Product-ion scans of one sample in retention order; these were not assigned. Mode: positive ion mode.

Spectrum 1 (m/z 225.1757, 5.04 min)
 ProductMz  abundance
=====================
    77.915         51
    88.903         61
    94.928        418
   101.965        540
   104.973        184
   107.087        510
   111.024        459
   118.864        438
   118.985        999
   119.100        469
   120.102        550
   120.967        877
   121.967        438
   122.967        326
   126.986        489
   128.051        347
   130.971        500
   132.988        622
   138.980        459
   139.988        449
   151.081        530
   156.997        449
   158.991        510
   159.014        326
   164.890        398
   166.982         71
   168.889        275
   168.982        112
   175.011        500
   181.126        459
   184.998        428
   195.031        591
   209.178        520

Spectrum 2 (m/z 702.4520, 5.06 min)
 ProductMz  abundance
=====================
   135.069        351
   135.131        351
   139.133        324
   186.110        270
   241.108        468
   245.258        324
   262.291        999
   262.996        171
   263.300        297
   280.306        180
   293.266        297
   301.265        252
   359.912        405
   394.269        342
   424.997        279
   438.279        207
   471.463        540
   488.376        441
   492.281        360
   509.072        387
   514.321        279
   526.883        306
   552.962        297
   559.049        396
   565.255        324
   578.014        369
   583.727        261
   589.319        324
   605.044        414
   620.278        198
   626.829        261
   648.805        270
   649.789        288
   656.291        243
   658.234        207
   684.239        207

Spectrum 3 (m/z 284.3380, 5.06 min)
 ProductMz  abundance
=====================
   119.061        716
   119.111        566
   121.120        666
   132.117        583
   147.143        749
   149.152        716
   156.096        749
   161.124        682
   165.945        999
   170.122        733
   171.121        566
   182.976        699
   183.119        882
   185.134        549
   192.165        599
   195.045        766
   196.173        782
   198.160        716
   198.954        666
   199.176        749
   212.026        749
   215.118        599
   215.170        533
   216.979        466
   222.176        533
   223.182        749
   227.157        666
   233.137        633
   234.982        549
   237.101        616
   241.170        749
   244.994        500
   245.240        516
   251.100        583
   259.066        633
   268.917        549

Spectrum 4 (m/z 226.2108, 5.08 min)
 ProductMz  abundance
=====================
    97.042         51
   104.971        422
   111.981        247
   114.977        536
   116.985        433
   117.067        391
   120.971        999
   122.983        381
   124.025        340
   126.981        443
   128.963        371
   130.055        391
   135.099        463
   136.972         72
   140.982        330
   142.038        433
   142.998        165
   143.978        299
   149.042        216
   157.002        628
   166.977        453
   168.095        288
   179.192        216
   179.213        196
   185.002        371
   185.890        247
   194.948        340
   223.867        113

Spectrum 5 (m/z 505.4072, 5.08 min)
 ProductMz  abundance
=====================
   119.102        131
   140.161        152
   142.963        165
   199.027        135
   238.117        229
   240.068        131
   263.164        144
   302.926        182
   307.167        165
   319.238        207
   332.790        135
   334.729        233
   336.238        224
   338.212        229
   348.977        144
   355.121        152
   368.928        157
   376.089        288
   388.233        203
   390.456        148
   391.345        144
   395.103        174
   409.821        174
   416.992        267
   423.894        262
   424.693        144
   429.222        157
   433.898        199
   435.895        203
   442.427        199
   451.301        144
   486.330        161
   498.492        135
   502.540        165
   503.380        178
   505.409        999

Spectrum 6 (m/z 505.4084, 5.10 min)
 ProductMz  abundance
=====================
   119.102         40
   121.147         33
   140.161         57
   144.098         29
   149.157         29
   163.175         39
   205.195         40
   226.112         43
   232.939         36
   250.211         37
   260.841         33
   261.163         42
   263.174         31
   264.176         56
   266.208         34
   267.196         35
   288.192         38
   319.281         28
   323.270         31
   369.927         36
   391.121         35
   391.345         81
   399.125         28
   417.427         58
   423.910         27
   424.993         34
   431.360         43
   436.136         34
   445.892         33
   472.751         37
   479.985         47
   486.330         34
   487.333         57
   489.358         35
   502.537         33
   505.407        999

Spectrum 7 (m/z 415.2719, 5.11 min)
 ProductMz  abundance
=====================
    91.063        342
   104.075        459
   109.114        306
   111.062        333
   112.059        342
   119.101        999
   120.111        369
   122.082        468
   122.115        432
   132.087        315
   135.097        432
   158.099        360
   161.152        396
   168.974        414
   175.022        369
   209.071        324
   223.120        342
   223.176        369
   227.185        459
   228.179        315
   229.097        387
   260.032        324
   263.290        306
   273.246        306
   279.164        396
   282.901        396
   287.152        315
   301.189        396
   313.242        360
   323.041        360
   327.654        333
   352.732        585
   373.058        432
   395.123        468
   412.351        378
   413.354        324

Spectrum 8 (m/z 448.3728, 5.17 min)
 ProductMz  abundance
=====================
   105.082        164
   114.069        380
   121.114        164
   136.144        194
   143.110        175
   157.126        198
   158.100        302
   159.138        310
   172.127        164
   173.155        194
   185.161        168
   195.151        160
   199.178        160
   201.059        235
   201.198        194
   209.159        377
   211.177        179
   212.188        168
   213.195        168
   223.179        272
   227.175        336
   241.199        291
   243.206        283
   262.174        168
   264.216        239
   278.222        171
   279.261        168
   293.268        272
   295.257        179
   318.261        179
   319.290        224
   320.295        231
   321.301        164
   337.303        999
   338.309        414
   412.342        522

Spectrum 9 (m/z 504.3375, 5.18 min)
 ProductMz  abundance
=====================
    98.922         67
   130.084         73
   133.009         54
   151.091         47
   153.042         70
   181.104         59
   194.176         59
   231.168         47
   245.162         73
   246.282         92
   262.029         56
   279.227         60
   295.287         54
   314.042         64
   337.304        109
   367.351         64
   369.296         53
   371.260         53
   391.267         49
   391.791         57
   407.355         53
   424.304         50
   448.304         54
   461.322         53
   470.836         67
   472.349         57
   473.291         54
   478.355         59
   486.322        107
   487.320         96
   487.371         76
   488.374         87
   502.299         50
   502.393         52
   502.528         49
   504.340        999

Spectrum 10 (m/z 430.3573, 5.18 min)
 ProductMz  abundance
=====================
   121.118        272
   123.144        272
   135.097        419
   135.138        230
   143.112        241
   147.136        282
   157.134        272
   158.102        842
   167.150        235
   175.170        235
   181.131        246
   183.143        330
   186.160        314
   189.152        492
   199.176        460
   200.182        241
   204.204        235
   205.044        241
   209.158        356
   211.175        251
   212.161        591
   213.191        314
   227.172        586
   227.210        419
   229.191        398
   243.240        251
   281.230        649
   293.267        345
   319.288        544
   320.288        251
   325.205        256
   337.111        246
   337.300        999
   338.302        267
   412.356        298
   413.344        319

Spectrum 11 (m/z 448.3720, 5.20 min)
 ProductMz  abundance
=====================
   107.101        457
   133.119        305
   147.134        329
   158.101        274
   159.112        280
   159.137        505
   161.151        469
   197.167        323
   199.177        652
   201.192        548
   209.163        999
   210.169        481
   211.173        542
   213.194        944
   223.197        305
   225.196        432
   227.180        695
   228.181        426
   229.199        487
   231.219        274
   243.210        274
   244.216        353
   245.243        353
   251.216        280
   277.232        292
   281.187        329
   295.251        311
   318.265        378
   319.292        487
   320.291        372
   337.301        926
   338.333        280
   396.128        292
   401.279        274
   412.342        700
   413.340        457

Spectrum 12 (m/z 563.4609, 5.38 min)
 ProductMz  abundance
=====================
    66.924         44
   126.075         39
   146.081         37
   147.141         44
   192.160         43
   192.996         37
   195.093         44
   202.093         40
   225.182         39
   250.205         37
   278.044         40
   283.061         83
   283.142         59
   302.289         41
   337.163         49
   368.187         40
   373.192         43
   373.842         38
   385.004         52
   387.179         43
   393.680         39
   406.054         42
   421.896         39
   425.071         39
   434.529         37
   439.272         47
   447.091         43
   452.896         39
   464.946         64
   467.280         39
   521.392         39
   525.253         37
   526.902         39
   532.987         45
   560.429         40
   563.461        999

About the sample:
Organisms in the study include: Acropora, Porites
Mass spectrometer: maXis
This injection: setting: Vostok island; extract: 70% methanol; transect sample: C; material: coral or algae tissue disc; method: maXis qTOF positive mode
Project: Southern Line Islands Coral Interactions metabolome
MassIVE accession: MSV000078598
